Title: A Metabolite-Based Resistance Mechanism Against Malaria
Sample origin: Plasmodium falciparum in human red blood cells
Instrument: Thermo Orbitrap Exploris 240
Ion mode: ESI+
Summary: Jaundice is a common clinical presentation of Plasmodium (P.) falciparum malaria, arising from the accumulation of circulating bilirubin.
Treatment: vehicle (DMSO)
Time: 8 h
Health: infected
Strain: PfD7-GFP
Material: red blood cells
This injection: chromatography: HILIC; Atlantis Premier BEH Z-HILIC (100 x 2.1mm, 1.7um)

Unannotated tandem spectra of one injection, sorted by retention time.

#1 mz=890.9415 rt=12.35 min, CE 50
[728.4194,100]

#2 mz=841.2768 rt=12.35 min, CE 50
[838.8035,100], [622.6765,69]

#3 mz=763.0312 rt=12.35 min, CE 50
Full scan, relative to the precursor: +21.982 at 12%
[702.7416,50], [557.9774,51], [287.9571,67], [136.0618,100], [117.1016,41]

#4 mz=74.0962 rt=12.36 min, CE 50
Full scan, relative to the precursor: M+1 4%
[74.0964,100], [46.0650,11]

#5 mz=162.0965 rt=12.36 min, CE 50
[162.0966,14], [115.0879,100], [100.0769,7], [98.0612,7], [87.0736,12]

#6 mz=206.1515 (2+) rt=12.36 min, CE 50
[364.9328,12], [242.6747,10], [241.1549,14], [206.1520,100], [164.5956,9], [132.2330,12], [100.8716,11], [84.0810,35], [76.3302,10], [60.0809,13], [58.0651,37]

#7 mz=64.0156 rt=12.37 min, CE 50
[56.3064,93], [40.1255,100]

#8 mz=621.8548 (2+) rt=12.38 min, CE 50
[761.3397,77], [228.4263,100], [172.3916,66], [166.9335,63]

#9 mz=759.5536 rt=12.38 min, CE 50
[424.8205,94], [402.6541,92], [340.6692,81], [217.8456,70], [149.0452,82], [127.1593,89], [110.0711,100]

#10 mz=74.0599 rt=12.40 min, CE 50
[74.0599,5], [46.0650,100]

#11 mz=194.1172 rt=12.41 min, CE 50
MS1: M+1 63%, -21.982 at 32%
[194.1167,55], [164.0119,9], [135.0440,100], [107.0491,21], [58.0651,31]

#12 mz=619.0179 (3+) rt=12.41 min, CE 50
[397.1729,100], [335.8365,90], [307.9986,89], [227.1894,97], [216.8308,98]

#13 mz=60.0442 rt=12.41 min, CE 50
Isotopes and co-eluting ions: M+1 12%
[60.0443,100], [43.0178,33], [42.0338,2]

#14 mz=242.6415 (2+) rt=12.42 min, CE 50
[351.2396,16], [306.2175,34], [242.6412,24], [240.1706,51], [195.1489,14], [185.1283,23], [153.6122,21], [134.0448,20], [98.0781,16], [88.0391,56], [84.0807,100], [74.0236,16], [67.0541,21], [58.0650,60]

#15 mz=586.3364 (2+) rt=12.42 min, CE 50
[1123.2107,35], [959.5262,48], [872.4743,47], [704.3926,44], [613.5408,37], [480.2683,36], [436.7446,84], [213.1597,39], [185.1647,100], [181.0025,36], [129.1023,82]

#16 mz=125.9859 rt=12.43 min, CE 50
[108.0444,100], [84.9597,79], [62.3413,56], [58.9785,70]

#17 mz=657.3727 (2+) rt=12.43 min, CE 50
[1233.1104,99], [747.1545,97], [328.8760,91], [291.6796,97], [241.6937,91], [208.6121,100], [176.2423,89]

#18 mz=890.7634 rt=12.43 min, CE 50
[854.4870,100], [449.2029,97]

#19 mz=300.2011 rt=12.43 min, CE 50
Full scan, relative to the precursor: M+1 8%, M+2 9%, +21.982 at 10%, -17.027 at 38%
[162.1194,100]

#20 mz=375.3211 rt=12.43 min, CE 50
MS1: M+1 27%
[229.6683,82], [179.2745,97], [126.0536,79], [123.5415,95], [122.4856,87], [113.0396,94], [80.5740,90], [80.3714,100], [65.7290,90], [61.9836,86]

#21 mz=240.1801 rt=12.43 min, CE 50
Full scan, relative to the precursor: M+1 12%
[228.4220,100], [71.9829,74], [51.8658,78]

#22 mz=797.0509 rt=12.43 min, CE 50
[393.8855,38], [141.1026,43], [129.1023,38], [110.0715,100], [84.0807,58]

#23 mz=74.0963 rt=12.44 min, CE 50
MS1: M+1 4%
[74.0964,100], [46.0651,11]

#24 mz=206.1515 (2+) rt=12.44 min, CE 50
[309.5555,13], [306.9514,13], [300.4648,13], [283.7715,13], [206.1517,100], [88.7379,12], [84.0807,44], [74.7557,12], [70.0651,16], [58.0649,31]

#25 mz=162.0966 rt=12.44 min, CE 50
[162.0968,20], [115.0880,100], [87.0739,11], [64.2709,10]

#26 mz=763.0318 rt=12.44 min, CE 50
[703.9904,99], [228.4355,97], [186.0609,99], [155.7743,100], [93.9736,96]

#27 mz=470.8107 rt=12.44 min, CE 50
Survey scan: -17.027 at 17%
[101.2761,91], [94.4572,100], [89.8842,81], [79.9540,99], [66.3166,88]

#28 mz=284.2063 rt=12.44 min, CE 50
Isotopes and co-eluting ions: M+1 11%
[249.3203,88], [184.5539,100], [138.5444,75], [132.8723,81], [103.2938,89], [91.0916,91], [67.8108,86], [52.0827,79]

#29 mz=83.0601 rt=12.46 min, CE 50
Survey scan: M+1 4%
[83.0602,27], [42.0338,100]

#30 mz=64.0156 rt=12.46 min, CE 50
[60.4771,88], [59.9454,84], [58.3324,83], [58.2011,88], [57.4219,91], [56.9358,100], [54.5480,98], [51.5809,94], [48.1071,88], [47.8755,88], [47.8520,95], [42.4959,99], [41.3927,93], [41.3807,85]

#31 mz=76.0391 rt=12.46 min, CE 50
[76.0392,100], [48.3163,79], [47.6058,74], [44.1022,74]

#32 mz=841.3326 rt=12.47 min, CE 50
[780.3602,100]

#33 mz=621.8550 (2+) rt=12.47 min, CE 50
[739.8591,76], [382.0297,100], [315.3162,83], [205.0865,77], [166.1418,84]

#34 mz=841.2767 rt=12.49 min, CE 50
[406.9359,100]

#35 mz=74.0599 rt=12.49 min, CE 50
[46.0651,100]

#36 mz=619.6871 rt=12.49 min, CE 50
[612.1147,88], [464.7333,77], [243.2054,76], [70.0653,100]

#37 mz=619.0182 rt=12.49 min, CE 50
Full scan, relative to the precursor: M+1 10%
[455.7562,89], [343.7521,63], [325.9007,86], [255.1628,72], [138.1380,68], [84.0810,100], [72.0809,88], [70.0652,95], [65.9853,74]

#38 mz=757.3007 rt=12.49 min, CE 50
[519.2750,98], [211.0890,100], [137.1571,86], [95.2980,97], [83.6203,94]

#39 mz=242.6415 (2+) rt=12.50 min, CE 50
[369.2476,15], [351.2396,15], [306.2169,34], [242.6411,21], [240.1711,50], [185.1283,17], [153.6127,23], [134.0445,22], [98.0783,14], [88.0392,55], [84.0806,100], [74.0235,15], [67.0542,19], [58.0650,68]

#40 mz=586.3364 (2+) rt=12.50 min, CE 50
[959.5148,44], [909.0563,39], [872.4885,60], [692.6352,44], [480.2609,46], [467.7946,42], [436.7466,78], [237.9537,39], [228.4742,49], [213.1607,46], [185.1654,100], [149.7101,40], [141.1013,46], [129.1020,62]

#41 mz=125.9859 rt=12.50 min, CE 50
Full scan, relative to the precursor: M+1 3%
[114.1184,40], [108.0444,100], [81.2417,42], [81.1853,42], [68.6257,40], [55.4284,40], [44.4973,38]

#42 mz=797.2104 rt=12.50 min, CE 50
[739.0684,85], [660.8139,80], [636.4995,89], [629.3210,80], [612.3936,76], [577.4637,86], [557.6978,76], [500.3412,75], [472.6955,100], [450.1270,81], [447.3557,95], [421.1418,77], [408.0865,74], [401.6055,72]

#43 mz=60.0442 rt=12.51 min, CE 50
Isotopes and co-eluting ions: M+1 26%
[60.0443,100], [43.0178,37], [42.0337,2]

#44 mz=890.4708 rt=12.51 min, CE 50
[618.3481,100]

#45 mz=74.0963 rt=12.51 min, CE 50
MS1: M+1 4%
[74.0964,100], [46.0650,11]

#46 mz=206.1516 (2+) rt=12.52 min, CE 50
[206.1524,100], [121.8499,11], [84.0808,25], [70.0658,12], [69.8182,12], [58.0650,18], [51.9447,12], [50.2929,13]

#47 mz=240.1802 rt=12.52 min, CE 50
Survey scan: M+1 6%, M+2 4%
[117.8447,97], [80.2068,90], [74.2912,100]

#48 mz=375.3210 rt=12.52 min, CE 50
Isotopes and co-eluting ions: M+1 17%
[214.2575,97], [70.4640,80], [67.7807,69], [51.5428,100]

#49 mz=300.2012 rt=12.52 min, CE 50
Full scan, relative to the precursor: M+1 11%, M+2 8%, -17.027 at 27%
[135.5105,99], [55.4374,100], [52.9224,94]

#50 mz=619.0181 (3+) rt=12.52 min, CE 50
[520.6909,100], [197.0056,96], [163.9337,90]

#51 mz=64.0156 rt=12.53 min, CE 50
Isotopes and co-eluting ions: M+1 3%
[43.8337,100], [40.6482,98]

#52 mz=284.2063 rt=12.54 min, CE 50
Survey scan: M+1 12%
[182.7662,100], [118.5078,89], [112.2797,93], [108.6311,95], [62.1974,93]

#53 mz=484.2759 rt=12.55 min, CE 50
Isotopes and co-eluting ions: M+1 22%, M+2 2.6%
[484.2761,100], [351.2412,15], [289.1723,11], [84.0806,62], [58.0651,59]

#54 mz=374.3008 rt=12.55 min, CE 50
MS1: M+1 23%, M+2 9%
[325.5661,90], [203.2192,96], [144.6859,89], [105.4974,100], [61.6923,84]

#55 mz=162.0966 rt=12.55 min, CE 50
[115.0880,100], [75.0868,34], [67.1480,37], [55.0493,37], [52.2248,39], [43.8813,32]

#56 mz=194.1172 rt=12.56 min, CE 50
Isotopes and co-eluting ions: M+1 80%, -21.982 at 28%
[194.1178,56], [135.0439,100], [107.0491,23], [58.0652,31]

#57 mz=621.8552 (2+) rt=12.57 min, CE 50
[580.3295,96], [543.5934,72], [436.9143,80], [374.9170,100], [361.4084,71], [321.7980,74], [232.4038,75]

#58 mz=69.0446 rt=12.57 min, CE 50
[69.0447,100], [67.0813,13], [58.3084,11]

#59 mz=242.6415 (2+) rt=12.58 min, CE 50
[351.2416,29], [331.6057,15], [306.2171,31], [293.3537,14], [240.1715,41], [185.1287,19], [172.8129,16], [126.0185,15], [89.4007,15], [88.0393,52], [84.0807,100], [79.5245,17], [66.8093,15], [58.0651,45]

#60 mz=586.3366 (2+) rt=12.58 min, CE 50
[304.9861,100], [300.8080,82], [296.4226,87]
